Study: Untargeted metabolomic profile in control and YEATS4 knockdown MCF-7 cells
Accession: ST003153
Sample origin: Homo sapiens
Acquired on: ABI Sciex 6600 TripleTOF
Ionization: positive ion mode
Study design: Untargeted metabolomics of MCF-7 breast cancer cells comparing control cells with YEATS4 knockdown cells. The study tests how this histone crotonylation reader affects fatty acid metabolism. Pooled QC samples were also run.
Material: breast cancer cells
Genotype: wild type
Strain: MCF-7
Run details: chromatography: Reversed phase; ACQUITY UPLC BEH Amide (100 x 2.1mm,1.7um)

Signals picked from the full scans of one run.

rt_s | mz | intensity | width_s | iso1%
434 | 679.156 | 2.9e3 | 5 | 26
434 | 493.130 | 2.8e3 | 7 | 18
434 | 384.041 | 1.9e3 | 8 | -
434 | 920.956 | 1.7e3 | 6 | -
434 | 1038.575 | 1.4e3 | 7 | -
434 | 465.249 | 1.4e3 | 5 | -
435 | 276.166 | 9.0e3 | 5 | -
435 | 148.065 | 8.3e3 | 4 | -
435 | 346.056 | 8.0e3 | 8 | -
435 | 669.828 | 3.6e3 | 3 | 63
435 | 299.096 | 1.3e3 | 5 | -
435 | 248.044 | 8.2e3 | 19 | -
435 | 249.081 | 4.3e3 | 3 | -
435 | 424.233 | 3.7e3 | 5 | 32
435 | 847.462 | 3.5e3 | 5 | 53
435 | 904.393 | 2.9e3 | 4 | -
435 | 926.374 | 2.0e3 | 3 | -
435 | 504.202 | 1.6e3 | 4 | -
435 | 171.067 | 1.4e3 | 17 | -
436 | 72.083 | 8.5e3 | 20 | 6
436 | 725.165 | 2.0e3 | 3 | -
436 | 116.074 | 1.8e3 | 15 | -
436 | 355.247 | 1.4e3 | 10 | -
436 | 526.146 | 1.4e3 | 5 | -
437 | 677.917 | 9.8e3 | 5 | 68
437 | 474.759 | 6.2e3 | 5 | 46
437 | 391.209 | 3.0e3 | 4 | -
437 | 318.189 | 1.9e3 | 9 | -
437 | 211.046 | 1.6e3 | 5 | -
438 | 1057.915 | 8.3e3 | 3 | 156
438 | 1065.246 | 6.2e3 | 3 | 150
438 | 1063.593 | 4.6e3 | 3 | 141
438 | 360.155 | 3.8e3 | 4 | -
438 | 737.425 | 3.3e3 | 4 | 68
438 | 948.513 | 3.1e3 | 5 | 44
438 | 594.296 | 1.9e3 | 3 | -
438 | 462.202 | 1.9e3 | 3 | -
438 | 687.143 | 1.5e3 | 5 | -
438 | 532.295 | 1.4e3 | 4 | -
438 | 1072.571 | 1.4e3 | 3 | 162
439 | 386.062 | 7.5e3 | 7 | 12
439 | 605.155 | 2.6e3 | 4 | -
439 | 442.059 | 2.2e3 | 10 | 27
439 | 727.155 | 1.9e3 | 5 | 30
439 | 553.160 | 1.8e3 | 4 | -
439 | 402.033 | 1.4e3 | 7 | -
439 | 619.328 | 1.4e3 | 3 | -
439 | 135.034 | 1.3e3 | 8 | -
440 | 583.173 | 1.2e4 | 5 | 24
440 | 547.269 | 6.3e3 | 3 | 31
440 | 390.213 | 1.5e3 | 5 | -
440 | 98.978 | 5.1e3 | 14 | -
440 | 735.938 | 2.5e3 | 10 | 65
440 | 418.222 | 2.0e3 | 4 | -
440 | 576.321 | 1.9e3 | 5 | -
440 | 686.384 | 1.8e3 | 3 | 73
440 | 273.047 | 1.7e3 | 8 | -
440 | 336.061 | 1.6e3 | 3 | -
441 | 653.181 | 2.5e3 | 6 | 32
444 | 250.103 | 3.3e3 | 10 | -
444 | 747.281 | 2.2e3 | 4 | -
444 | 525.204 | 2.1e3 | 3 | -
444 | 419.203 | 1.7e3 | 3 | -
445 | 619.332 | 4.5e3 | 4 | 35
445 | 471.311 | 3.3e3 | 10 | 29
445 | 497.136 | 2.5e3 | 3 | 50
445 | 755.773 | 2.4e3 | 3 | 121
445 | 298.108 | 2.4e3 | 13 | -
445 | 372.239 | 2.3e3 | 11 | 22
445 | 259.123 | 2.1e3 | 20 | -
445 | 294.171 | 1.9e3 | 8 | -
445 | 1133.160 | 1.6e3 | 3 | 112
445 | 1043.621 | 1.3e3 | 10 | 131
445 | 236.159 | 1.1e4 | 8 | 25
445 | 749.313 | 2.9e3 | 4 | 34
445 | 362.099 | 2.4e3 | 9 | -
445 | 771.296 | 2.3e3 | 4 | -
445 | 433.220 | 2.2e3 | 3 | -
445 | 310.213 | 1.4e3 | 20 | -
446 | 335.077 | 1.4e4 | 9 | 14
446 | 606.110 | 7.6e3 | 3 | 19
446 | 762.310 | 7.4e3 | 4 | 31
446 | 444.049 | 7.0e3 | 3 | -
446 | 306.087 | 3.5e3 | 16 | -
446 | 784.292 | 2.9e3 | 4 | -
446 | 571.210 | 2.4e3 | 3 | -
446 | 718.081 | 1.6e3 | 3 | 84
446 | 856.961 | 1.5e3 | 4 | 77
446 | 516.261 | 1.4e3 | 7 | -
447 | 250.997 | 4.6e3 | 33 | -
447 | 857.462 | 3.2e3 | 4 | -
447 | 470.162 | 3.0e3 | 12 | -
447 | 857.210 | 2.5e3 | 4 | 69
447 | 854.922 | 1.9e3 | 4 | 92
448 | 734.381 | 2.0e3 | 3 | -
449 | 634.136 | 8.7e3 | 4 | 25
449 | 235.643 | 7.0e3 | 6 | -
449 | 920.389 | 1.9e3 | 4 | 40
449 | 705.369 | 1.3e3 | 3 | 76
450 | 1082.201 | 3.3e3 | 3 | -
450 | 1082.599 | 2.8e3 | 3 | -
450 | 1086.596 | 2.5e3 | 3 | -
450 | 1082.396 | 2.4e3 | 3 | -
450 | 492.261 | 2.2e3 | 3 | -
450 | 243.034 | 2.2e3 | 6 | -
450 | 1082.801 | 2.1e3 | 4 | -
450 | 1081.992 | 2.1e3 | 4 | -
450 | 1086.404 | 1.4e3 | 3 | -
450 | 650.106 | 1.3e3 | 4 | -
450 | 142.030 | 4.8e3 | 12 | -
450 | 450.036 | 4.0e3 | 6 | -
450 | 389.119 | 2.9e3 | 11 | -
450 | 470.280 | 2.6e3 | 7 | -
450 | 127.043 | 1.7e3 | 4 | -
451 | 261.048 | 7.4e3 | 7 | -
451 | 429.057 | 5.9e3 | 8 | 22
451 | 532.158 | 2.3e3 | 3 | -
451 | 332.083 | 1.6e3 | 4 | -
451 | 773.119 | 1.5e3 | 3 | -
451 | 536.187 | 1.4e3 | 32 | -
451 | 310.215 | 1.6e3 | 5 | -
451 | 591.131 | 1.6e3 | 6 | -
451 | 158.957 | 1.4e3 | 10 | -
452 | 619.017 | 7.3e3 | 4 | -
452 | 80.975 | 6.2e3 | 19 | -
452 | 286.098 | 5.3e3 | 4 | -
452 | 340.042 | 4.2e3 | 7 | -
452 | 342.029 | 2.3e3 | 4 | -
453 | 722.088 | 1.4e4 | 4 | 19
453 | 826.076 | 6.5e3 | 3 | -
453 | 371.331 | 4.0e3 | 9 | -
453 | 1008.121 | 3.8e3 | 4 | 43
453 | 1184.115 | 3.2e3 | 2 | -
453 | 601.358 | 2.7e3 | 14 | -
453 | 1199.083 | 2.5e3 | 2 | -
453 | 225.023 | 2.1e3 | 6 | -
453 | 802.094 | 2.0e3 | 3 | -
453 | 944.138 | 1.7e3 | 4 | -
453 | 1007.070 | 1.5e3 | 3 | -
453 | 399.365 | 1.4e3 | 9 | -
453 | 1030.099 | 1.4e3 | 4 | -
453 | 537.188 | 1.4e3 | 5 | -
453 | 1178.160 | 7.7e3 | 3 | 42
453 | 716.995 | 4.3e3 | 2 | -
453 | 274.984 | 4.2e3 | 4 | -
453 | 803.147 | 3.3e3 | 4 | -
453 | 744.077 | 1.7e3 | 5 | -
453 | 126.007 | 1.6e3 | 11 | -
453 | 280.107 | 1.5e3 | 23 | -
453 | 888.168 | 1.5e3 | 2 | -
454 | 786.119 | 5.9e3 | 5 | 42
454 | 98.074 | 1.8e3 | 10 | -
455 | 969.193 | 2.3e3 | 6 | -
455 | 327.024 | 2.3e3 | 5 | -
455 | 948.215 | 2.1e3 | 3 | -
455 | 547.154 | 1.9e3 | 11 | -
455 | 1151.256 | 1.6e3 | 3 | -
455 | 1151.910 | 1.5e3 | 4 | -
455 | 180.092 | 2.2e3 | 4 | -
455 | 795.227 | 2.2e3 | 15 | -
455 | 588.247 | 2.1e3 | 2 | -
455 | 686.236 | 1.8e3 | 6 | -
455 | 666.157 | 1.6e3 | 6 | -
455 | 1151.587 | 1.6e3 | 2 | -
456 | 338.090 | 6.9e3 | 6 | -
456 | 587.244 | 3.1e3 | 3 | -
456 | 543.115 | 3.1e3 | 4 | -
456 | 150.030 | 1.4e3 | 2 | -
456 | 506.034 | 1.4e3 | 8 | -
456 | 184.520 | 1.4e3 | 7 | -
456 | 710.217 | 5.3e3 | 4 | -
456 | 87.102 | 2.9e3 | 16 | -
456 | 532.161 | 2.6e3 | 17 | -
456 | 633.105 | 2.1e3 | 4 | -
456 | 243.083 | 1.6e3 | 9 | -
456 | 329.022 | 1.3e3 | 7 | -
457 | 339.121 | 5.6e3 | 12 | -
457 | 83.013 | 3.2e3 | 5 | -
457 | 370.166 | 3.0e3 | 6 | -
457 | 266.076 | 1.8e3 | 13 | -
457 | 537.193 | 1.7e3 | 5 | -
457 | 347.086 | 1.7e3 | 6 | -
457 | 733.303 | 1.7e3 | 4 | -
457 | 728.423 | 1.4e3 | 7 | -
457 | 469.177 | 1.4e3 | 4 | -
457 | 391.299 | 1.4e3 | 13 | -
457 | 451.043 | 1.4e3 | 4 | -
457 | 698.414 | 1.4e3 | 8 | -
457 | 1144.552 | 1.4e3 | 4 | -
458 | 611.129 | 7.2e3 | 13 | -
458 | 565.158 | 3.9e3 | 3 | -
458 | 451.166 | 2.7e3 | 15 | -
458 | 390.143 | 2.2e3 | 5 | -
458 | 177.963 | 1.8e3 | 5 | -
458 | 250.101 | 1.8e3 | 5 | -
458 | 244.053 | 1.8e3 | 9 | -
458 | 610.089 | 1.8e3 | 4 | -
458 | 372.335 | 1.4e3 | 9 | -
458 | 365.220 | 1.4e3 | 3 | -
458 | 847.225 | 1.4e3 | 6 | -
458 | 417.990 | 2.3e3 | 12 | -
458 | 552.235 | 2.3e3 | 8 | -
458 | 294.590 | 1.8e3 | 10 | -
458 | 518.156 | 1.8e3 | 16 | -
458 | 203.053 | 1.8e3 | 9 | -
458 | 816.178 | 1.5e3 | 11 | -
458 | 513.161 | 1.5e3 | 11 | -
458 | 649.076 | 1.5e3 | 9 | -
459 | 794.204 | 2.1e3 | 8 | -
459 | 409.116 | 1.4e3 | 12 | -
460 | 767.232 | 5.6e3 | 4 | -
460 | 71.075 | 3.7e3 | 11 | -
460 | 228.088 | 3.1e3 | 4 | -
460 | 588.098 | 2.7e3 | 4 | -
460 | 817.214 | 1.7e3 | 6 | -
460 | 911.987 | 1.7e3 | 4 | 109
460 | 832.278 | 1.4e3 | 13 | -
460 | 407.029 | 1.4e3 | 6 | -
460 | 533.161 | 1.4e3 | 10 | -
460 | 104.109 | 1.2e4 | 15 | -
460 | 222.038 | 7.8e3 | 11 | -
460 | 146.986 | 6.5e3 | 15 | -
460 | 586.156 | 4.2e3 | 4 | -
460 | 606.145 | 3.2e3 | 4 | -
460 | 364.718 | 2.5e3 | 11 | -
460 | 610.207 | 2.4e3 | 14 | -
460 | 451.159 | 2.0e3 | 7 | -
460 | 601.066 | 1.8e3 | 11 | -
460 | 547.162 | 1.8e3 | 4 | -
460 | 225.079 | 1.4e3 | 7 | -
460 | 466.002 | 1.4e3 | 7 | -
460 | 288.060 | 1.4e3 | 6 | -
461 | 487.122 | 3.0e3 | 11 | -
461 | 572.216 | 2.3e3 | 9 | -
461 | 342.030 | 2.0e3 | 5 | -
461 | 301.164 | 1.8e3 | 14 | -
461 | 503.083 | 1.7e3 | 7 | -
461 | 283.053 | 1.7e3 | 9 | -
461 | 915.660 | 1.4e3 | 2 | -
461 | 869.208 | 1.4e3 | 9 | -
461 | 449.108 | 1.4e3 | 4 | -
461 | 475.182 | 1.4e3 | 4 | -
461 | 676.368 | 4.6e3 | 2 | -
461 | 811.644 | 4.4e3 | 4 | -
461 | 140.006 | 3.2e3 | 6 | -
461 | 748.330 | 2.6e3 | 3 | 53
461 | 676.701 | 2.4e3 | 5 | -
461 | 1063.508 | 1.7e3 | 3 | -
461 | 1099.530 | 1.7e3 | 2 | -
461 | 386.722 | 1.7e3 | 4 | -
461 | 167.070 | 1.4e3 | 7 | -
461 | 556.128 | 1.4e3 | 3 | -
461 | 198.094 | 1.4e3 | 9 | -
462 | 607.193 | 8.0e3 | 3 | -
462 | 187.088 | 5.8e3 | 5 | -
462 | 629.173 | 5.0e3 | 3 | 34
462 | 120.105 | 3.6e3 | 3 | -
462 | 601.364 | 2.6e3 | 9 | -
462 | 295.069 | 2.6e3 | 4 | -
462 | 1014.299 | 2.3e3 | 4 | -
462 | 469.171 | 2.0e3 | 5 | -
462 | 515.974 | 1.4e3 | 5 | -
462 | 812.040 | 1.4e3 | 2 | -
463 | 633.106 | 3.0e3 | 6 | -
463 | 555.178 | 2.6e3 | 6 | -
463 | 529.074 | 1.7e3 | 4 | -
463 | 441.193 | 1.4e3 | 7 | -
463 | 551.229 | 3.0e3 | 7 | -
463 | 327.022 | 1.7e3 | 14 | -
463 | 1076.551 | 1.7e3 | 4 | -
463 | 684.236 | 1.4e3 | 9 | -
463 | 628.152 | 1.3e3 | 12 | -
464 | 320.009 | 5.0e3 | 14 | -
464 | 371.330 | 3.0e3 | 24 | -
464 | 326.028 | 2.8e3 | 2 | -
464 | 592.181 | 2.2e3 | 6 | -
464 | 325.059 | 1.9e3 | 3 | -
464 | 715.894 | 1.5e3 | 3 | -
464 | 470.164 | 1.5e3 | 7 | -
465 | 847.220 | 2.4e3 | 7 | -
465 | 531.158 | 1.0e4 | 20 | -
465 | 450.031 | 4.0e3 | 12 | 25
465 | 1015.297 | 1.9e3 | 6 | -
466 | 327.608 | 1.1e4 | 3 | -
466 | 654.210 | 1.0e4 | 3 | -
466 | 645.158 | 5.0e3 | 3 | 40
466 | 680.373 | 1.6e3 | 4 | -
466 | 1015.870 | 1.4e3 | 6 | -
466 | 184.519 | 1.4e3 | 11 | -
466 | 282.053 | 8.3e3 | 15 | -
466 | 429.058 | 6.0e3 | 8 | -
466 | 234.918 | 2.6e3 | 4 | -
466 | 645.165 | 2.5e3 | 6 | -
466 | 627.164 | 1.7e3 | 7 | -
466 | 370.167 | 1.6e3 | 6 | -
466 | 509.098 | 1.5e3 | 12 | -
466 | 537.189 | 1.4e3 | 12 | -
466 | 973.264 | 1.4e3 | 7 | 92
466 | 324.071 | 1.4e3 | 8 | -
467 | 1054.023 | 1.4e4 | 9 | -
467 | 1053.626 | 1.1e4 | 5 | -
467 | 878.357 | 1.0e4 | 3 | 58
467 | 878.692 | 7.7e3 | 3 | -
467 | 366.037 | 3.6e3 | 7 | -
467 | 71.074 | 3.1e3 | 6 | -
467 | 582.183 | 2.2e3 | 5 | -
467 | 1058.222 | 1.6e3 | 5 | 48
467 | 640.074 | 1.5e3 | 4 | -
467 | 291.598 | 1.4e3 | 5 | -
468 | 1054.227 | 9.2e3 | 9 | 9
468 | 1054.427 | 7.5e3 | 9 | -
468 | 372.562 | 6.6e3 | 6 | 28
468 | 915.207 | 5.5e3 | 3 | -
468 | 102.935 | 2.3e3 | 18 | -
468 | 927.183 | 2.2e3 | 4 | -
468 | 524.076 | 2.0e3 | 6 | -
468 | 582.192 | 1.8e3 | 7 | -
468 | 622.056 | 1.7e3 | 7 | -
468 | 184.924 | 1.5e3 | 6 | -
468 | 1058.435 | 1.5e3 | 4 | -
468 | 1053.828 | 1.4e4 | 6 | 20
468 | 915.216 | 4.9e3 | 7 | -
468 | 604.049 | 2.1e3 | 3 | -
468 | 946.116 | 1.5e3 | 2 | -
468 | 583.188 | 1.4e3 | 3 | -
468 | 406.029 | 1.3e3 | 9 | 43
469 | 1054.626 | 3.5e3 | 7 | -
469 | 1053.432 | 3.4e3 | 5 | -
469 | 326.573 | 2.7e3 | 3 | -
469 | 653.132 | 2.5e3 | 4 | -
469 | 62.964 | 1.9e3 | 21 | -
469 | 684.284 | 1.7e3 | 2 | -
469 | 766.107 | 1.5e3 | 5 | -
469 | 130.055 | 1.1e4 | 4 | 13
469 | 399.160 | 9.5e3 | 9 | -
469 | 651.135 | 8.2e3 | 7 | -
469 | 669.106 | 8.0e3 | 5 | -
469 | 275.580 | 7.2e3 | 3 | -
469 | 298.582 | 6.1e3 | 3 | -
469 | 550.148 | 4.9e3 | 7 | -
469 | 269.578 | 4.7e3 | 2 | -
469 | 242.571 | 4.4e3 | 3 | -
469 | 671.104 | 4.3e3 | 5 | 35
469 | 818.246 | 4.1e3 | 8 | 48
469 | 1057.948 | 4.1e3 | 2 | -
469 | 1001.534 | 2.7e3 | 2 | -
469 | 306.090 | 2.6e3 | 5 | -
469 | 409.104 | 2.5e3 | 5 | -
469 | 356.090 | 2.1e3 | 2 | -
469 | 1040.232 | 2.1e3 | 5 | 54
469 | 1057.573 | 1.7e3 | 3 | -
469 | 1017.203 | 1.7e3 | 5 | 63
469 | 674.109 | 1.4e3 | 6 | -
470 | 308.595 | 9.2e3 | 5 | -
470 | 745.121 | 7.7e3 | 8 | 53
470 | 878.187 | 6.4e3 | 6 | -
470 | 1057.825 | 4.7e3 | 2 | -
470 | 568.161 | 3.7e3 | 7 | -
470 | 749.114 | 3.4e3 | 7 | 60
470 | 578.009 | 2.9e3 | 2 | -
470 | 688.087 | 2.9e3 | 4 | 71
470 | 217.117 | 2.4e3 | 15 | -
470 | 866.508 | 1.6e3 | 4 | -
471 | 879.021 | 2.1e3 | 8 | -
471 | 1005.498 | 1.7e3 | 2 | -
471 | 280.174 | 1.4e3 | 7 | -
471 | 309.105 | 5.1e3 | 18 | -
471 | 818.239 | 4.4e3 | 7 | -
471 | 126.007 | 3.2e3 | 4 | -
471 | 306.087 | 2.9e3 | 11 | -
471 | 657.153 | 1.8e3 | 17 | -
472 | 565.160 | 2.7e3 | 14 | 54
472 | 536.186 | 2.6e3 | 29 | -
473 | 849.472 | 8.2e3 | 2 | -
473 | 956.031 | 6.4e3 | 2 | -
473 | 1091.889 | 5.8e3 | 3 | -
473 | 1092.028 | 5.4e3 | 3 | -
473 | 849.915 | 3.3e3 | 2 | -
473 | 322.087 | 3.1e3 | 9 | -
473 | 757.419 | 1.4e3 | 4 | -
473 | 551.151 | 1.4e3 | 6 | -
473 | 1091.622 | 1.3e3 | 3 | -
473 | 628.373 | 1.1e4 | 3 | 51
473 | 955.406 | 9.0e3 | 4 | 133
473 | 955.282 | 6.3e3 | 2 | 78
473 | 1092.319 | 5.6e3 | 2 | -
473 | 429.053 | 4.0e3 | 7 | -
473 | 934.407 | 2.2e3 | 2 | -
473 | 548.612 | 1.4e3 | 7 | -
474 | 601.359 | 1.4e4 | 7 | -
474 | 1073.238 | 7.9e3 | 5 | -
474 | 993.039 | 5.8e3 | 2 | 56
474 | 936.518 | 4.0e3 | 3 | -
474 | 956.153 | 3.7e3 | 5 | -
474 | 624.344 | 3.3e3 | 2 | -
474 | 308.599 | 2.5e3 | 3 | -
474 | 1075.235 | 1.6e3 | 8 | -
474 | 394.103 | 9.6e3 | 7 | 19
474 | 874.304 | 8.3e3 | 2 | -
474 | 404.039 | 4.0e3 | 16 | -
